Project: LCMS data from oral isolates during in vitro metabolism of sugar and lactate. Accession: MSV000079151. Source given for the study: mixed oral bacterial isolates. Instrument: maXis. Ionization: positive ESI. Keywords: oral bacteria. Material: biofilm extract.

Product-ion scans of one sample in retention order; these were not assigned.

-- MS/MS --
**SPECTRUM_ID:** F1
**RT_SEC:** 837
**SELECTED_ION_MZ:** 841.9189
#mass,abundance
120.084,14
136.116,11
150.126,26
226.953,11
292.294,9
295.152,11
329.137,9
335.223,11
365.954,10
430.918,11
494.565,17
499.913,10
510.992,9
540.902,11
552.446,9
566.894,9
634.352,9
635.129,10
645.632,13
663.660,12
673.783,12
678.383,11
702.864,22
703.904,9
774.539,12
797.477,11
839.394,11
841.908,100

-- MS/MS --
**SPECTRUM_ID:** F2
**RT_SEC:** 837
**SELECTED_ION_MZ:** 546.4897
#mass,abundance
123.039,8
136.007,8
150.125,14
156.139,8
167.101,10
176.792,8
189.190,8
211.121,10
213.165,8
227.169,9
283.263,8
292.215,8
318.003,8
344.221,8
367.345,8
412.843,9
421.293,7
435.038,8
480.361,9
498.450,7
505.379,8
508.553,21
509.571,9
543.275,7
544.265,8
544.413,19
544.484,22
546.491,100

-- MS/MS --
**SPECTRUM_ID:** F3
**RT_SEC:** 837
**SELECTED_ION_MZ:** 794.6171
#mass,abundance
136.109,13
150.127,32
151.132,10
174.074,10
184.073,10
189.138,13
191.174,11
217.108,13
226.949,10
292.161,12
293.005,13
321.184,10
466.547,13
473.316,11
480.326,15
484.334,16
508.545,10
509.557,10
520.269,11
521.314,10
625.347,11
661.498,11
696.373,10
727.557,11
750.605,16
756.331,16
773.643,10
794.610,100

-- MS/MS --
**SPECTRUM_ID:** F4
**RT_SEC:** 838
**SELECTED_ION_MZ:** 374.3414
#mass,abundance
136.007,5
173.075,6
203.139,9
236.995,12
240.960,6
248.068,7
249.905,5
274.206,6
306.194,6
307.900,11
329.176,8
362.195,6
372.179,13
372.261,13
372.336,6
374.339,100

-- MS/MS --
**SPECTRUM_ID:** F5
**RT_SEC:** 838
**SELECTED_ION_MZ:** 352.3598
#mass,abundance
86.098,4
140.111,7
142.120,6
156.142,5
158.965,7
184.071,4
226.947,4
311.001,5
311.314,4
312.318,5
325.252,6
337.168,4
350.180,18
350.296,4
352.359,100

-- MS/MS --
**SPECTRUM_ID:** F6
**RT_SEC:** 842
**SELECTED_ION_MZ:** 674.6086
#mass,abundance
150.129,63
172.113,15
173.078,15
191.048,14
244.181,14
312.312,19
313.304,15
322.291,17
366.269,17
390.309,17
392.210,17
410.856,17
434.250,15
468.100,14
484.505,16
484.982,15
506.521,14
522.592,14
540.791,14
607.397,15
614.540,14
671.491,16
671.611,42
672.420,16
672.529,22
672.592,35
672.630,27
674.606,100

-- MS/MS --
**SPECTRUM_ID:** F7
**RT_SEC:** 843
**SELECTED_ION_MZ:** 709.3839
#mass,abundance
118.084,19
135.004,19
136.120,22
150.128,100
151.134,31
173.073,18
174.111,18
177.125,21
185.079,19
200.961,19
270.989,17
341.159,22
400.256,19
406.166,17
451.285,22
453.211,18
519.317,19
541.443,17
588.419,23
609.464,18
669.512,22
706.028,21
706.144,19
706.532,17
706.702,21
707.141,24
707.491,18
707.562,25

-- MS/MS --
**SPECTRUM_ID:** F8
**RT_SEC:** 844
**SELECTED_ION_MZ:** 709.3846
#mass,abundance
111.118,15
150.127,100
151.132,12
173.077,11
184.073,13
189.141,11
197.137,13
203.179,15
226.956,13
254.062,13
318.014,12
419.319,12
504.865,12
542.486,14
562.464,15
587.488,18
588.168,15
666.514,13
668.401,12
689.572,12
691.567,12
705.561,14
706.599,24
706.693,14
707.494,25
707.584,15
707.592,14
707.727,18

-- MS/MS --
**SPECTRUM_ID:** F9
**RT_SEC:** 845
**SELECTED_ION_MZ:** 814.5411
#mass,abundance
150.128,100
151.131,9
173.081,8
184.075,24
213.150,8
217.107,7
221.168,8
251.092,9
334.972,7
339.225,10
433.285,11
492.548,25
554.476,22
619.355,7
643.599,8
674.603,12
675.610,21
678.949,7
731.467,8
747.492,7
775.561,20
778.561,8
780.511,9
810.994,8
811.676,7
812.517,9
812.598,14
814.536,41

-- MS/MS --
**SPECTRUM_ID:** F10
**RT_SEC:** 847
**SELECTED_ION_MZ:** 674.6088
#mass,abundance
116.055,11
136.107,12
150.126,41
151.131,39
164.140,11
165.151,13
180.998,11
252.877,14
265.966,16
295.162,11
366.260,23
377.283,14
395.306,15
404.912,27
409.277,12
420.889,11
446.865,11
506.521,12
517.459,11
539.436,12
617.425,12
632.494,16
633.551,12
671.514,23
671.605,16
672.415,12
672.645,64
674.608,100

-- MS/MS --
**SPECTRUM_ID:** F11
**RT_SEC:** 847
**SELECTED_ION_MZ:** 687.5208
#mass,abundance
134.094,14
150.128,100
151.128,32
167.995,15
172.116,13
287.155,14
287.270,14
304.105,15
361.313,13
429.280,14
486.281,14
487.291,13
487.396,13
598.562,14
617.513,13
619.526,65
620.528,69
626.991,15
627.594,15
629.560,18
684.441,15
684.488,14
684.858,16
685.436,46
685.533,35
685.596,23
685.638,21
687.519,28

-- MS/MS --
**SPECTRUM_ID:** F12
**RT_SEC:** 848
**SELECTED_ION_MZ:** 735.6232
#mass,abundance
116.052,12
124.050,11
150.128,60
161.107,11
172.112,20
173.078,19
184.073,20
204.086,18
208.076,11
227.184,12
306.205,11
345.233,12
397.978,11
438.284,12
464.920,14
466.788,11
469.924,11
486.382,10
513.442,10
525.354,11
690.510,10
693.563,17
727.699,10
731.580,11
731.824,12
732.558,28
733.580,30
735.615,100

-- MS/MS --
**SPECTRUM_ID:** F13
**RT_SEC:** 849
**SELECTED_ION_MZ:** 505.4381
#mass,abundance
97.100,2
102.089,2
103.953,1
116.135,1
129.985,1
135.001,1
173.115,1
194.191,1
196.129,5
216.915,1
241.999,1
242.241,1
249.144,1
256.261,2
256.301,1
257.270,1
270.987,1
284.292,4
310.310,6
366.975,1
437.258,1
462.335,1
463.356,3
465.378,2
502.445,2
503.015,1
503.435,3
505.435,100

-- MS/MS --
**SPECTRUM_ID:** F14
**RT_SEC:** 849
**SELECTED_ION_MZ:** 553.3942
#mass,abundance
121.098,10
128.138,10
150.124,12
180.115,10
196.012,13
289.246,10
290.256,11
298.345,18
312.055,10
313.166,10
351.186,11
396.272,11
411.280,11
484.360,11
506.561,10
511.394,18
512.324,11
513.408,11
514.419,17
534.589,10
550.189,10
550.532,14
550.629,88
551.352,39
551.438,23
551.541,22
551.630,100
553.387,35

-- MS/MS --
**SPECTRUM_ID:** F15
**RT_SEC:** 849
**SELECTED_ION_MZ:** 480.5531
#mass,abundance
142.122,8
167.106,8
173.112,9
185.047,8
196.115,9
211.092,8
229.093,11
240.234,10
257.273,9
261.134,10
271.251,9
298.306,11
308.092,10
310.310,45
334.254,9
407.354,9
413.009,14
420.876,10
437.191,11
439.130,13
441.134,12
442.327,10
458.147,9
469.177,8
478.248,11
478.343,19
478.433,9
480.549,100

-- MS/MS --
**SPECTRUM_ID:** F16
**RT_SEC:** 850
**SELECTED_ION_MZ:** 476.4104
#mass,abundance
135.006,36
195.146,12
197.136,11
207.929,12
217.102,15
223.132,14
226.950,12
228.915,14
239.162,14
265.176,12
270.871,11
270.977,30
289.043,12
310.306,13
311.314,15
368.364,11
380.405,13
432.978,16
434.280,11
437.362,11
441.413,11
473.383,19
473.489,12
474.287,13
474.326,16
474.365,21
474.508,13
476.410,100

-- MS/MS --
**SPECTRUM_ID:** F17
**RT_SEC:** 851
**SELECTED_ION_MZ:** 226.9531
#mass,abundance
97.104,63
111.118,78
127.018,31
129.099,36
145.958,61
146.098,39
158.965,68
167.180,34
168.077,41
184.207,53
185.209,71
186.172,38
196.115,56
211.118,54
225.135,100

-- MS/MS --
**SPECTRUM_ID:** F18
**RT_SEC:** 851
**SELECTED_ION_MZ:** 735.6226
#mass,abundance
139.137,10
150.127,66
172.120,17
173.077,29
174.087,10
175.134,14
186.036,10
190.119,12
204.090,10
217.109,12
247.830,10
252.273,11
306.208,12
325.220,10
430.906,20
438.286,10
466.973,14
497.332,11
563.510,19
611.401,14
693.593,11
694.605,13
731.838,13
732.607,16
732.732,12
733.569,17
733.826,12
735.614,100

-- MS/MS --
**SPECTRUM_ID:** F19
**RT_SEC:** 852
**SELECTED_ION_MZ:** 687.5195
#mass,abundance
135.104,8
136.114,18
150.127,41
155.087,7
167.992,8
168.046,8
173.120,7
226.944,11
226.992,10
270.933,8
301.218,8
324.173,8
481.286,7
499.358,7
543.562,7
616.557,12
619.526,100
620.527,37
621.529,16
629.512,8
643.397,8
667.449,7
668.025,10
684.422,7
684.629,11
685.429,19
685.534,22
685.648,8

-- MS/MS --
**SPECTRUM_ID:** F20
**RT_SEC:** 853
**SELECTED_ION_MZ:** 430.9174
#mass,abundance
95.087,13
135.018,16
139.132,16
158.965,20
167.067,11
167.989,12
172.113,14
173.128,10
195.055,11
209.131,12
226.951,100
227.094,14
227.957,21
241.146,11
250.894,11
253.099,14
293.128,11
315.263,16
362.922,12
365.981,12
375.210,13
386.352,10
388.365,13
390.372,25
428.357,16
429.226,12
429.315,35
429.375,21

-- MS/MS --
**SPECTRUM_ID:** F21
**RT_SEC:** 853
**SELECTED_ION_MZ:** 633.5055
#mass,abundance
95.073,25
116.053,24
136.109,63
150.128,100
158.961,35
225.950,24
314.924,23
323.260,46
324.264,41
329.032,23
339.258,28
380.235,24
438.779,25
464.349,29
496.338,23
554.399,28
563.276,23
571.473,27
592.307,23
593.465,24
612.424,29
630.459,72
630.546,30
630.595,26
631.386,27
631.461,48
631.544,98
631.598,68

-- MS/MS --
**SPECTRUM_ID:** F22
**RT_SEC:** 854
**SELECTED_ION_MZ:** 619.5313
#mass,abundance
150.128,84
175.005,17
246.981,14
282.313,17
292.919,15
309.200,15
310.312,25
323.235,14
328.949,16
334.939,27
337.354,16
352.022,14
352.938,14
373.135,17
393.965,35
413.985,16
415.969,20
447.307,17
477.992,22
487.290,14
540.010,60
600.452,15
616.486,23
616.568,90
617.459,16
617.493,30
617.564,94
619.527,100

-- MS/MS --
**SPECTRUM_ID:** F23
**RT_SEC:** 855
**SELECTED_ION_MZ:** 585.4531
#mass,abundance
136.109,5
150.128,20
164.140,6
172.121,8
173.073,8
190.097,6
217.099,6
226.955,5
229.183,6
240.259,5
261.131,7
283.045,5
286.063,5
291.155,7
333.170,5
380.943,5
461.369,6
529.409,9
530.388,12
542.449,5
543.475,6
582.393,5
582.591,5
583.430,15
583.483,13
583.538,6
583.591,6
585.450,100

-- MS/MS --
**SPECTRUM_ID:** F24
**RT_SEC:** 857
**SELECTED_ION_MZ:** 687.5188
#mass,abundance
135.108,12
136.110,9
150.128,64
151.134,11
164.148,8
174.085,8
177.049,8
240.269,8
291.152,9
311.272,8
319.272,8
326.093,9
432.870,8
495.565,8
589.438,8
619.527,100
620.527,21
621.532,12
629.523,8
641.514,10
646.586,17
649.528,11
684.443,15
684.642,21
685.425,14
685.521,17
685.597,12
685.638,17

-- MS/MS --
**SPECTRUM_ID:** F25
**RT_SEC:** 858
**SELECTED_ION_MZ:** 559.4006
#mass,abundance
123.113,7
137.135,6
148.118,7
150.128,18
156.137,8
158.962,6
172.121,7
191.026,6
216.924,7
263.181,6
270.977,9
277.170,6
279.272,7
293.132,8
310.314,11
314.995,6
336.270,6
387.331,6
420.277,7
420.877,6
515.410,6
516.510,10
519.361,6
519.443,6
556.482,21
557.476,15
557.616,8
559.399,100

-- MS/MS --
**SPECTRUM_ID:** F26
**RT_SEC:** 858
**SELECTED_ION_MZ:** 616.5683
#mass,abundance
107.975,9
136.109,15
150.128,100
151.133,15
168.178,8
172.119,9
173.084,9
279.082,9
309.325,9
312.298,8
312.332,20
313.327,14
315.009,8
335.213,9
335.344,8
571.483,10
574.250,9
574.501,8
584.930,9
613.387,10
613.454,14
613.528,19
613.648,11
614.464,42
614.509,22
614.547,37
614.560,32
616.565,43

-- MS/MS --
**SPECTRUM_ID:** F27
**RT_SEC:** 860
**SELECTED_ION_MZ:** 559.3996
#mass,abundance
116.050,17
136.115,18
150.127,72
156.144,21
158.970,25
172.115,17
201.170,15
217.076,15
217.105,27
218.057,16
238.916,20
270.979,28
310.308,36
328.202,16
338.947,17
352.892,23
372.233,18
373.247,16
374.233,30
425.376,15
490.415,16
491.407,15
519.449,15
555.482,20
556.470,17
556.505,22
557.461,39
559.398,100

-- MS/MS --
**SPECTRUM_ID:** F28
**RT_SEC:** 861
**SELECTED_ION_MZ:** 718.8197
#mass,abundance
135.004,37
150.127,100
151.129,26
158.963,16
173.082,16
178.160,23
179.069,16
179.187,20
184.071,18
185.120,16
226.952,19
234.007,15
239.966,26
244.980,17
258.916,20
294.936,16
301.221,17
367.112,17
378.335,15
430.918,15
523.615,17
698.470,17
715.561,17
715.602,25
715.709,17
716.625,17
716.704,19
718.814,97

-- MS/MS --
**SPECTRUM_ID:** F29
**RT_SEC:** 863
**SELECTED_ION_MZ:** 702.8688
#mass,abundance
116.055,14
136.107,10
150.129,100
158.963,24
169.002,10
172.114,10
184.070,11
197.122,10
217.105,46
218.109,14
226.950,24
270.984,10
294.937,12
324.269,10
362.926,25
377.151,10
420.284,11
430.911,33
474.234,12
496.364,10
566.888,11
569.447,17
604.746,13
660.377,10
699.296,10
699.651,14
700.590,15
700.668,17

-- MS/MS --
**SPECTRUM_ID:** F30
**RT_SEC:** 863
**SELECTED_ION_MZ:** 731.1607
#mass,abundance
136.111,22
150.127,100
151.130,36
172.113,21
189.141,14
204.081,25
212.107,18
244.078,26
309.981,14
317.897,15
393.109,14
430.925,18
563.505,28
589.530,18
589.575,15
690.399,16
691.424,20
692.378,15
698.981,13
727.480,31
727.607,15
728.490,37
728.585,18
728.649,28
729.389,14
729.469,19
729.503,26
729.557,26

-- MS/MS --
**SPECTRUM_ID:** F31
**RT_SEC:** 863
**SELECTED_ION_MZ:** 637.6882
#mass,abundance
135.002,15
135.106,16
136.109,26
150.127,100
151.132,26
158.967,28
161.107,17
226.954,55
286.026,15
310.303,15
310.973,16
362.928,22
363.909,16
389.228,22
398.246,21
400.243,26
478.443,15
570.476,16
597.458,44
598.493,28
599.482,37
599.524,15
634.407,22
634.569,18
635.425,16
635.592,21
635.635,21
636.153,15

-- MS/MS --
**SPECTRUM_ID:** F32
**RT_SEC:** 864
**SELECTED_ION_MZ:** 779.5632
#mass,abundance
122.096,13
135.101,23
137.121,12
150.127,100
151.127,13
172.110,10
173.075,13
175.039,10
179.184,11
184.082,12
216.106,11
218.109,10
226.950,13
270.974,11
284.178,10
297.207,10
335.227,10
345.163,11
359.213,16
390.273,13
423.367,10
522.583,11
698.465,12
711.438,10
736.614,13
776.539,15
776.698,13
777.552,35

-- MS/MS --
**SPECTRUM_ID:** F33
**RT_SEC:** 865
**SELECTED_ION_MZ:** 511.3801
#mass,abundance
129.994,13
150.129,14
187.146,16
254.256,14
269.187,14
270.950,15
270.979,24
271.130,18
272.262,14
272.321,15
299.262,15
381.349,15
426.156,13
469.339,25
471.111,15
471.372,20
472.362,20
473.165,15
491.538,18
492.519,15
507.529,16
508.385,19
508.485,25
508.580,100
509.370,30
509.491,23
509.583,72
511.373,37

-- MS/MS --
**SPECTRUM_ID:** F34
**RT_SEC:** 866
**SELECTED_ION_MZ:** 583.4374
#mass,abundance
121.089,3
135.005,7
135.099,6
150.127,8
151.126,3
166.089,3
176.068,3
187.074,5
226.950,5
244.128,3
244.853,3
282.280,11
283.285,6
300.993,4
302.006,3
395.362,3
447.008,3
483.345,10
499.382,3
512.018,5
555.435,3
580.409,3
580.489,4
580.611,4
581.425,3
581.474,5
581.570,4
583.432,100

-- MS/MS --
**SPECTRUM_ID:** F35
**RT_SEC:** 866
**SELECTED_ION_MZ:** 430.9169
#mass,abundance
139.149,10
150.126,10
150.150,11
158.964,36
167.992,8
209.128,12
213.112,6
226.950,100
227.958,10
244.784,5
265.961,11
294.945,15
311.296,15
317.273,7
331.158,10
350.948,6
360.138,6
362.928,11
363.932,8
370.396,7
388.130,6
407.061,7
428.130,7
428.410,11
429.259,12
429.292,7
429.331,15

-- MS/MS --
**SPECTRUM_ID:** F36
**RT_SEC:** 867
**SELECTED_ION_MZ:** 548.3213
#mass,abundance
150.127,62
151.132,30
156.139,28
158.970,19
229.105,29
264.267,32
293.268,21
299.180,56
318.018,20
327.175,22
359.199,100
360.201,95
361.198,97
418.996,21
430.914,20
478.875,22
504.323,48
505.337,35
507.327,30
508.449,19
511.217,20
534.524,22
545.492,29
545.548,48
546.401,29
546.441,24
546.503,65
548.328,59

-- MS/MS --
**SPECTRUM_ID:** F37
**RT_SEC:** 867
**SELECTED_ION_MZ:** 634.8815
#mass,abundance
129.987,17
136.111,18
150.129,100
151.132,15
158.966,26
167.083,13
171.117,13
207.072,11
225.089,14
226.953,41
227.951,12
254.063,11
293.192,16
294.932,24
320.194,11
323.258,19
339.251,12
362.928,60
401.252,12
430.912,21
432.916,20
566.896,11
593.484,11
593.523,11
631.469,15
631.602,17
632.564,44
632.609,39

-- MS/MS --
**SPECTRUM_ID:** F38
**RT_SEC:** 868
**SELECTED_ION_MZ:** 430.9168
#mass,abundance
91.000,7
135.006,9
136.023,8
150.133,14
158.961,50
164.153,6
183.113,12
184.071,9
226.952,100
227.953,10
294.243,8
295.946,5
304.970,6
311.299,10
362.907,4
401.288,5
413.940,7
415.281,7
429.338,7

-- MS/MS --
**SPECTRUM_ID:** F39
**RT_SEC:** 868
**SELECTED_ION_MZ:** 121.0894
#mass,abundance
103.955,43
104.954,20
106.065,100
107.075,38
108.076,49

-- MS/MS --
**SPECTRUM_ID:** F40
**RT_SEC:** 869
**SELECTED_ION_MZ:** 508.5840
#mass,abundance
150.130,5
179.955,5
226.216,10
226.950,6
243.214,6
244.226,7
254.251,25
255.240,5
256.112,6
265.954,6
272.256,12
282.279,25
283.265,6
284.272,7
296.350,6
300.292,16
311.317,6
328.315,6
364.308,5
437.229,7
443.355,5
469.359,10
471.111,6
501.704,9
505.518,5
506.284,6
506.482,11
508.581,100

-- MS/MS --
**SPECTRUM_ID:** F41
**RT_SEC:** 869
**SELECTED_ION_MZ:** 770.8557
#mass,abundance
135.105,14
136.111,15
150.127,96
151.132,41
158.965,40
159.967,15
164.015,18
184.076,16
195.005,17
226.950,100
265.962,14
294.865,15
362.870,14
362.932,25
430.916,26
468.393,18
480.562,17
483.454,15
517.364,14
566.888,26
733.584,20
744.817,15
767.537,23
767.599,17
768.564,17
768.596,42
768.666,15
768.849,15

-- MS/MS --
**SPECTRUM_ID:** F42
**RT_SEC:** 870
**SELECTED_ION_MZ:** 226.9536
#mass,abundance
90.972,40
95.089,49
110.101,55
111.116,47
128.145,41
138.985,43
143.071,61
154.060,50
158.965,100
167.073,63
170.083,39
172.087,46
172.111,36
184.171,48
184.206,43
185.207,38
197.117,45
201.141,37
209.116,64
211.127,45
225.139,59
